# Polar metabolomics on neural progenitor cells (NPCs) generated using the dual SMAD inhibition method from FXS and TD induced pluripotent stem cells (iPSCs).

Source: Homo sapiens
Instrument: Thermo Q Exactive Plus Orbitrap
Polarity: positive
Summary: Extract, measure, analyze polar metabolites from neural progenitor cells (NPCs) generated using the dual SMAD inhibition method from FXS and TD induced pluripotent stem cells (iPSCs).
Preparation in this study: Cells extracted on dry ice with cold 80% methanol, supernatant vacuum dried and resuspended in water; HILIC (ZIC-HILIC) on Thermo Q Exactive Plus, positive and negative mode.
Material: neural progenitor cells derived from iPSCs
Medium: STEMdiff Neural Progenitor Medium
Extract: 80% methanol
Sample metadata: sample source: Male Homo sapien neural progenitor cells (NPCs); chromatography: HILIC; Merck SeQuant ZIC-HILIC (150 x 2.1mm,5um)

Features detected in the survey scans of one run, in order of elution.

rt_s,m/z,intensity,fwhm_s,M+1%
457,340.047,6.2e5,11,-
457,717.060,6.0e5,10,-
457,446.053,5.3e5,10,-
457,709.072,5.2e5,11,-
457,444.056,4.8e5,11,-
457,499.056,4.6e5,10,-
457,285.046,4.2e5,9,-
457,336.052,3.9e5,11,-
457,448.050,3.9e5,10,-
457,177.043,3.7e5,11,-
457,342.044,3.4e5,10,-
457,497.059,3.2e5,10,-
457,179.040,3.1e5,11,-
457,391.053,3.1e5,9,-
457,501.053,3.0e5,10,-
457,223.075,2.9e5,11,-
457,287.044,2.9e5,10,-
457,719.057,2.6e5,10,-
457,393.050,2.5e5,10,-
457,223.081,2.5e5,10,-
457,283.049,2.3e5,10,-
457,74.024,1.9e5,8,-
457,503.050,1.8e5,7,-
457,194.010,1.7e5,18,-
457,174.040,1.5e5,13,-
457,389.056,1.3e5,11,-
457,188.092,1.3e5,18,-
457,395.047,1.3e5,9,-
457,450.047,1.3e5,9,-
457,707.075,1.2e5,9,-
457,169.050,1.1e5,10,-
457,495.062,1.1e5,7,-
457,137.071,9.0e4,56,-
457,119.060,9.0e4,8,-
457,289.040,8.7e4,9,-
457,101.116,8.4e4,16,-
457,281.048,7.8e4,6,-
457,200.962,7.1e4,14,-
457,143.034,6.4e4,10,-
458,97.029,5.6e5,10,-
458,179.068,5.1e5,10,-
458,85.029,4.4e5,14,-
458,346.124,3.4e5,10,-
458,380.048,2.5e5,8,-
458,360.139,2.5e5,17,-
458,156.984,2.4e5,18,-
458,145.049,2.2e5,6,-
458,442.059,2.1e5,10,39
458,216.027,2.0e5,7,-
458,244.016,2.0e5,11,-
458,216.086,1.9e5,17,-
458,192.050,1.9e5,21,-
458,258.118,1.7e5,8,-
458,223.056,1.3e5,8,-
458,347.093,1.3e5,10,-
458,187.060,1.1e5,11,-
458,309.094,1.1e5,28,-
458,181.037,1.0e5,10,-
458,190.082,9.9e4,18,-
458,552.059,9.3e4,9,-
458,152.983,8.8e4,17,-
459,180.086,6.5e5,7,-
459,330.102,2.9e5,7,-
459,275.135,2.5e5,23,-
459,238.008,2.4e5,9,-
459,337.160,1.9e5,11,-
459,182.042,1.7e5,8,-
459,230.113,1.6e5,16,-
459,295.095,1.3e5,13,-
459,253.085,1.1e5,10,-
459,233.113,1.0e5,16,-
459,279.980,9.6e4,6,-
459,173.165,7.8e4,60,-
459,186.160,7.6e4,53,-
459,152.070,6.6e4,48,-
459,113.060,4.7e4,13,-
461,414.177,3.8e5,7,-
461,250.086,3.7e5,20,-
461,386.145,3.1e5,7,-
461,355.170,3.1e5,7,-
461,421.080,2.4e5,9,-
461,314.084,2.3e5,9,-
461,399.085,2.0e5,7,-
461,399.098,1.8e5,6,-
461,377.104,1.6e5,7,-
461,201.160,1.5e5,10,-
461,148.060,1.3e5,16,-
461,204.024,1.2e5,10,-
461,368.106,1.2e5,7,-
461,199.108,9.5e4,24,-
461,439.114,7.8e4,6,-
461,516.425,7.7e4,9,-
462,304.100,5.7e5,9,-
462,349.117,5.4e5,17,-
462,402.094,4.8e5,11,17
462,148.043,4.4e5,10,-
462,191.102,4.3e5,9,-
462,177.069,3.5e5,10,-
462,592.299,2.9e5,11,55
462,495.075,2.9e5,6,-
462,423.140,2.6e5,9,-
462,306.030,2.0e5,17,-
462,354.077,1.9e5,7,-
462,323.000,1.7e5,9,-
462,352.116,1.6e5,6,-
462,247.129,1.6e5,10,-
462,487.177,1.2e5,6,-
462,279.047,1.1e5,6,-
462,494.078,1.1e5,11,-
462,339.127,9.5e4,10,-
462,95.086,8.6e4,37,-
462,164.093,6.2e4,14,-
464,286.139,5.5e5,18,-
464,260.171,5.0e5,10,-
464,407.075,3.0e5,11,27
464,212.064,2.7e5,11,-
464,245.113,2.0e5,36,-
464,339.264,1.8e5,11,-
464,208.100,1.4e5,34,-
464,274.187,1.2e5,11,-
464,298.101,9.0e4,6,-
464,147.168,6.7e4,6,-
465,250.051,6.5e5,11,-
465,89.108,6.4e5,14,-
465,406.131,4.4e5,11,23
465,401.214,4.1e5,13,-
465,390.105,3.4e5,17,-
465,246.181,2.7e5,9,-
465,328.113,2.6e5,10,-
465,148.097,2.2e5,11,-
465,277.061,1.9e5,7,-
465,284.196,1.7e5,9,-
465,573.053,1.2e5,6,-
465,338.182,1.0e5,6,-
465,244.098,8.1e4,9,-
465,384.089,7.9e4,9,-
466,133.074,6.4e5,4,-
466,98.060,6.2e5,13,-
466,261.087,4.5e5,14,-
466,385.003,4.1e5,21,-
466,281.030,2.2e5,8,-
466,441.156,1.9e5,9,-
466,429.158,1.9e5,9,-
466,232.043,1.3e5,14,-
466,330.096,1.3e5,7,-
466,230.121,1.0e5,9,-
466,141.051,1.0e5,6,-
466,276.119,9.0e4,16,-
466,148.087,7.6e4,6,-
468,164.029,6.4e5,10,-
468,73.077,5.5e5,6,-
468,109.076,2.5e5,33,-
468,198.043,2.4e5,9,-
468,193.095,2.2e5,10,-
468,380.151,2.1e5,7,-
468,407.269,1.8e5,28,-
468,488.178,1.8e5,13,-
468,308.114,1.5e5,9,-
468,169.133,1.5e5,10,-
468,155.154,1.5e5,11,-
468,163.075,1.4e5,64,-
468,241.029,1.3e5,7,-
468,317.182,1.1e5,6,-
468,310.175,9.1e4,6,-
468,89.060,8.7e4,53,-
469,359.156,4.2e5,10,-
469,314.137,4.2e5,8,-
469,688.114,3.8e5,10,-
469,375.198,2.9e5,11,-
469,351.068,2.4e5,9,-
469,214.067,2.1e5,7,-
469,121.063,2.0e5,7,-
469,220.118,1.8e5,14,-
469,180.062,1.5e5,10,-
469,210.196,1.3e5,48,-
469,710.094,1.3e5,9,-
469,225.196,7.1e4,18,-
471,233.063,4.0e5,11,-
471,381.137,2.7e5,18,-
471,138.066,2.6e5,23,-
471,193.122,2.5e5,142,-
471,182.165,1.3e5,16,-
471,184.181,1.3e5,18,-
472,252.137,3.2e5,16,-
472,326.149,2.9e5,6,-
472,72.056,2.3e5,7,-
472,203.223,2.0e5,6,-
474,132.817,4.8e5,11,-
474,87.056,2.5e5,14,-
474,154.058,2.4e5,10,-
474,178.059,2.3e5,11,-
475,92.037,6.8e5,247,-
475,132.818,6.2e5,11,-
475,343.164,3.3e5,14,-
475,136.048,2.8e5,14,-
475,87.079,2.5e5,13,-
475,116.107,2.1e5,34,-
476,284.079,6.4e5,17,-
476,389.179,6.4e5,8,-
476,131.341,5.9e5,11,-
